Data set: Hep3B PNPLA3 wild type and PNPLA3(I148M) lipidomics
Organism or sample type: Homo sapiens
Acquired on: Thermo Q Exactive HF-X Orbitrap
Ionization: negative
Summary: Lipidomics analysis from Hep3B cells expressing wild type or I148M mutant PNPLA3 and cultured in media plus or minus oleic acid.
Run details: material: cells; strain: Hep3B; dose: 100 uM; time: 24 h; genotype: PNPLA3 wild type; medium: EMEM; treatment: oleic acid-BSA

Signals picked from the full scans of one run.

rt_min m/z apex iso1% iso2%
11.38 1523.0872 1.1e6 52 25
11.38 877.9233 7.0e5 - -
11.38 885.0498 7.0e5 - -
11.38 221.3871 4.7e5 - -
11.38 764.4190 3.8e5 - -
11.40 1651.0801 3.2e6 109 61
11.40 1772.1046 2.2e6 102 48
11.40 1643.1128 1.1e6 99 58
11.40 894.4808 4.6e5 - -
11.41 764.5238 1.6e8 48 13
11.41 832.5111 1.9e6 50 -
11.41 893.2778 7.4e5 - -
11.41 764.9079 5.1e5 - -
11.41 770.7204 4.9e5 - -
11.41 764.1205 4.6e5 161 -
11.43 1530.0526 1.9e6 107 50
11.43 1522.0840 1.1e6 - -
11.43 214.4409 4.9e5 - -
11.43 758.4009 4.4e5 - -
11.44 747.5188 1.5e7 48 13
11.44 848.5445 1.0e6 54 -
11.45 1548.0994 3.8e5 124 -
11.48 786.5294 1.6e7 48 -
11.51 790.5391 1.9e7 49 14
11.51 858.5267 5.3e5 - -
11.54 828.5762 2.7e7 50 15
11.54 714.5082 1.4e7 44 -
11.54 768.5560 6.1e5 - -
11.54 782.4958 4.0e5 50 -
11.56 761.5802 1.5e6 46 12
11.56 896.5636 7.5e5 52 20
11.57 861.5494 2.1e6 54 16
11.62 810.5293 2.2e7 50 14
11.62 773.5340 9.1e6 49 15
11.63 808.5112 1.1e6 49 -
11.65 740.5241 3.6e7 46 12
11.68 746.5135 4.2e6 - -
11.68 864.5766 3.9e5 - -
11.69 836.5445 6.1e6 50 15
11.70 840.5771 4.8e5 52 -
11.75 764.5450 4.7e6 43 11
11.75 772.5291 2.1e6 - -
11.75 797.5355 7.0e5 48 -
11.76 776.5218 2.0e6 - -
11.76 865.5915 1.3e6 - -
11.76 873.5499 9.2e5 44 -
11.79 797.6046 3.8e7 47 13
11.79 737.5834 8.4e5 41 -
11.81 796.5985 2.4e6 - -
11.81 752.5239 1.5e6 47 11
11.81 824.5450 1.1e6 53 -
11.81 866.5942 6.8e5 - -
11.85 790.5617 1.5e7 47 14
11.85 858.5488 4.7e5 50 19
11.86 1096.6995 7.0e5 62 28
11.91 709.5520 4.0e6 41 9
11.95 775.5510 7.9e5 - -
11.95 849.5491 4.5e5 - -
11.97 854.5914 5.9e6 51 16
11.97 702.5082 2.4e6 42 10
11.97 801.5656 1.3e6 - -
11.98 764.5229 1.2e7 49 -
11.98 832.5105 4.2e5 57 -
12.01 887.5656 1.1e7 52 18
12.02 816.5769 8.4e6 48 14
12.02 911.5657 1.5e6 61 -
12.05 790.5406 4.9e6 50 16
12.07 766.5391 1.8e7 47 13
12.08 840.5761 1.2e6 47 -
12.10 728.5240 6.5e6 43 12
12.10 722.5134 1.7e6 46 10
12.14 913.5793 4.9e5 48 15
12.15 582.5103 2.7e7 39 8
12.15 778.5386 2.7e6 48 13
12.15 536.5044 2.3e6 37 8
12.15 861.5500 4.3e5 - -
12.15 820.5110 4.3e5 53 17
12.17 650.4978 1.5e7 40 9
12.17 752.5238 1.2e7 49 13
12.17 572.4814 1.2e6 41 36
12.17 599.5004 9.7e5 35 12
12.18 748.5295 2.5e6 47 -
12.18 862.5578 4.2e5 49 -
12.23 774.5288 1.7e6 46 -
12.24 899.5655 2.0e6 51 19
12.24 836.5441 1.8e6 57 27
12.24 813.5971 1.8e6 52 -
12.24 793.6289 7.3e5 52 -
12.26 812.5449 6.8e6 48 15
12.29 248.9601 3.0e6 5 -
12.39 687.4969 8.3e5 45 14
12.41 842.5929 7.9e5 - -
12.41 838.5968 5.2e5 - -
12.42 843.5916 8.2e5 51 -
12.42 713.5127 7.5e5 - -
12.42 676.5134 6.1e5 43 -
12.43 904.6070 2.5e6 57 -
12.43 715.5750 7.7e5 47 12
12.45 775.5976 1.3e7 45 13
12.45 878.5916 9.2e6 52 -
12.45 880.6058 4.9e6 47 15
12.45 608.5257 1.2e6 36 -
12.45 801.6142 3.8e5 - -
12.47 846.5485 2.5e6 45 -
12.47 913.5809 2.4e6 50 18
12.47 714.5142 4.4e5 - -
12.47 1509.1580 4.2e5 62 -
12.48 778.5607 1.1e8 47 13
12.48 740.5239 3.1e6 36 -
12.48 718.5398 2.6e6 49 8
12.48 1512.1184 1.3e6 90 50
12.48 778.9556 4.0e5 49 -
12.49 1538.1362 5.5e6 102 51
12.52 804.4877 2.7e6 43 14
12.52 906.6215 1.2e6 63 -
12.52 201.1434 6.7e5 - -
12.54 744.5550 8.3e6 - -
12.54 887.5652 7.1e6 47 14
12.54 872.5630 5.1e6 50 16
12.54 793.5561 2.2e6 37 17
12.54 746.5601 1.1e6 - -
12.54 1632.1391 6.2e5 89 -
12.54 1647.1382 4.5e5 120 -
12.55 804.5763 3.9e8 48 14
12.55 1564.1519 1.5e7 100 49
12.55 804.9936 1.3e6 91 -
12.55 934.5351 6.6e5 - -
12.55 201.1494 6.5e5 - -
12.57 816.5541 1.1e7 49 16
12.57 811.2654 8.7e5 - -
12.57 812.2830 4.8e5 - -
12.57 798.9595 4.7e5 - -
12.57 201.3944 4.0e5 - -
12.58 805.6483 9.3e5 - -
12.58 214.4397 8.2e5 - -
12.58 1527.1181 4.8e5 - -
12.58 804.7648 4.6e5 - -
12.59 766.5396 6.1e6 40 11
12.59 745.5587 4.0e6 - -
12.59 1550.1156 1.9e6 128 58
12.59 804.4623 8.6e5 - -
12.59 804.7156 7.8e5 50 -
12.59 804.4125 5.7e5 - -
12.59 821.5678 5.3e5 64 -
12.59 797.9262 4.9e5 - -
12.59 935.5377 3.8e5 - -
12.61 804.1794 7.5e5 - -
12.61 858.5270 5.1e5 - -
12.61 875.5696 4.7e5 - -
12.61 1594.1789 4.5e5 - -
12.62 790.5397 5.5e7 53 15
12.64 1590.1673 8.8e6 104 53
12.64 1576.1310 1.3e6 92 49
12.64 830.1300 5.3e5 - -
12.64 886.6092 3.9e5 - -
12.65 797.9701 8.4e5 - -
12.65 1658.1545 3.9e5 127 -
12.67 690.5081 1.9e6 46 16
12.68 831.0050 5.0e5 - -
12.69 830.5920 2.9e8 50 14
12.69 770.5704 4.7e6 57 15
12.69 837.6103 9.9e5 - -
12.69 831.0340 9.7e5 48 -
12.69 823.6606 9.7e5 - -
12.69 830.1744 7.0e5 - -
12.69 839.5624 5.4e5 - -
12.69 824.6519 4.6e5 - -
12.69 1685.1741 4.5e5 - -
12.71 1616.1826 7.7e6 102 56
12.71 898.5791 4.4e6 47 16
12.71 830.1543 9.4e5 148 -
12.71 207.6474 5.6e5 - -
12.71 207.6535 4.6e5 - -
12.74 889.5815 2.2e6 46 15
12.74 801.6129 7.7e5 59 -
12.74 831.0515 6.1e5 - -
12.74 882.6114 4.8e5 - -
12.75 838.5611 9.2e5 - -
12.75 960.5505 6.7e5 - -
12.75 214.4377 6.1e5 - -
12.75 830.4721 5.9e5 - -
12.75 1684.1711 3.9e5 - -
12.77 818.5702 2.1e6 46 22
12.77 584.5259 4.8e5 - -
12.77 847.5829 3.8e5 - -
12.78 716.5237 6.9e7 44 11
12.78 863.5654 7.0e6 49 16
12.78 784.5120 1.2e6 57 16
12.78 1476.0982 7.8e5 96 47
12.80 1502.1157 2.7e6 101 49
12.80 813.5465 4.3e5 - -
12.81 880.6069 2.3e6 54 -
12.84 1460.0694 8.6e5 95 66
12.84 754.5397 5.5e5 - -
12.88 1528.1308 4.4e6 90 49
12.88 901.5808 6.8e5 53 -
12.88 748.4683 5.7e5 - -
12.88 736.6810 5.4e5 - -
12.90 742.5396 2.9e8 45 12
12.90 1486.0839 6.2e6 93 42
